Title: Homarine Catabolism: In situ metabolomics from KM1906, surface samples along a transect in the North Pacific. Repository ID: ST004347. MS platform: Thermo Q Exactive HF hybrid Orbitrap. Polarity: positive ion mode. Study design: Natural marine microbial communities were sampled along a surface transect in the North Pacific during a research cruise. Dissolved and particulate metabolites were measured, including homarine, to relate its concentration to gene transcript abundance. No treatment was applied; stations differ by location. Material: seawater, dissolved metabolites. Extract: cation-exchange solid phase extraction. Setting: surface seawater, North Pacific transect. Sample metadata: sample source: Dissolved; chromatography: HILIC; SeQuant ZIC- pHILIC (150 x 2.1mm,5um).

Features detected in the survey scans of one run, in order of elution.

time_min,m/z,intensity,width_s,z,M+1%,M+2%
14.33,77.039,3.6e4,62,-,-,-
14.33,166.050,2.4e4,126,-,-,-
14.33,325.999,2.0e4,10,-,-,-
14.33,829.944,1.8e4,17,-,-,-
14.33,670.981,1.7e4,16,-,-,-
14.33,447.347,1.6e4,50,-,-,-
14.33,70.041,1.5e4,10,-,-,-
14.34,481.904,3.1e4,21,-,-,-
14.34,596.898,2.9e4,19,-,-,-
14.34,599.956,2.8e4,20,-,-,-
14.34,711.892,2.4e4,17,-,-,-
14.34,251.985,2.1e4,31,-,-,-
14.34,211.005,2.0e4,22,-,-,-
14.34,484.961,2.0e4,19,-,-,-
14.34,124.040,1.9e4,34,-,-,-
14.34,440.993,1.5e4,18,-,-,-
14.34,172.097,1.5e4,75,-,-,-
14.34,407.936,1.5e4,21,-,-,-
14.34,290.962,1.5e4,17,-,-,-
14.36,251.991,6.5e4,144,-,-,-
14.36,709.994,4.9e4,15,-,-,-
14.36,770.449,2.9e4,4,-,-,-
14.36,826.467,2.7e4,4,-,-,-
14.36,241.004,1.7e4,61,-,-,-
14.36,127.087,1.7e4,31,-,-,-
14.36,369.967,1.6e4,19,-,-,-
14.36,555.988,1.5e4,19,-,-,-
14.37,157.122,1.8e4,105,-,-,-
14.37,227.277,1.7e4,43,-,-,-
14.39,185.154,2.0e4,170,-,-,-
14.39,203.107,1.5e4,9,-,-,-
14.40,460.984,1.9e4,16,-,-,-
14.40,680.482,1.7e4,19,-,-,-
14.42,365.012,3.5e4,14,-,-,-
14.42,710.475,2.7e4,11,-,-,-
14.43,250.018,5.1e4,13,-,-,-
14.43,765.495,4.3e4,11,-,-,-
14.43,767.972,3.2e4,9,-,-,-
14.43,765.995,1.5e4,5,-,-,-
14.45,223.977,6.6e4,166,-,-,-
14.45,135.024,6.0e4,13,-,-,-
14.45,650.501,4.2e4,10,-,-,-
14.45,766.493,3.5e4,12,1,46,-
14.45,535.507,2.6e4,9,-,-,-
14.45,713.952,1.9e4,15,-,-,-
14.47,116.107,7.8e4,279,-,-,-
14.47,768.971,2.6e4,11,-,-,-
14.47,139.075,1.7e4,40,-,-,-
14.47,232.991,1.6e4,15,-,-,-
14.48,825.469,3.7e4,11,-,-,-
14.48,652.978,3.1e4,12,-,-,-
14.48,575.978,2.8e4,16,-,-,-
14.48,714.950,2.8e4,18,-,-,-
14.48,711.474,2.3e4,12,-,-,-
14.48,212.165,2.2e4,24,-,-,-
14.48,595.482,1.8e4,9,-,-,-
14.48,179.064,1.7e4,52,-,-,-
14.48,195.088,1.7e4,168,-,-,-
14.50,651.500,2.4e4,10,-,-,-
14.51,827.947,4.9e4,18,1,23,-
14.53,254.973,2.0e4,20,-,-,-
14.55,124.097,1.5e4,33,-,-,-
14.58,717.909,5.1e4,10,-,-,-
14.58,366.910,3.7e4,13,-,-,-
14.58,601.853,2.7e4,4,-,-,-
14.58,536.166,2.4e4,11,-,-,-
14.58,445.949,2.0e4,7,-,-,-
14.58,161.059,1.8e4,8,-,-,-
14.58,330.954,1.8e4,8,-,-,-
14.58,93.070,1.8e4,53,-,-,-
14.58,375.929,1.6e4,8,-,-,-
14.59,372.927,6.9e4,7,-,-,-
14.59,487.921,6.5e4,7,-,-,-
14.59,602.915,6.4e4,11,-,-,-
14.59,235.951,6.0e4,25,-,-,-
14.59,292.942,4.5e4,11,-,-,-
14.59,607.871,3.3e4,6,-,-,-
14.59,486.859,2.8e4,8,-,-,-
14.59,244.024,2.5e4,12,-,-,-
14.59,722.864,2.3e4,5,-,-,-
14.59,450.904,1.8e4,9,-,-,-
14.59,340.348,1.8e4,66,-,-,-
14.59,215.961,1.6e4,10,-,-,-
14.59,455.859,1.5e4,6,-,-,-
14.61,285.964,5.8e4,7,-,-,-
14.61,240.906,5.2e4,10,-,-,-
14.61,166.015,4.4e4,10,-,-,-
14.61,377.882,4.1e4,6,-,-,-
14.61,492.876,3.9e4,6,-,-,-
14.61,417.847,2.8e4,7,-,-,-
14.61,497.831,2.2e4,5,-,-,-
14.61,405.913,2.1e4,9,-,-,-
14.61,412.892,2.0e4,8,-,-,-
14.61,236.985,1.9e4,10,-,-,-
14.61,612.826,1.8e4,6,-,-,-
14.61,335.910,1.8e4,6,-,-,-
14.61,371.865,1.6e4,7,-,-,-
14.61,281.008,1.5e4,4,-,-,-
14.63,340.865,4.7e4,9,-,-,-
14.63,278.862,3.9e4,8,-,-,-
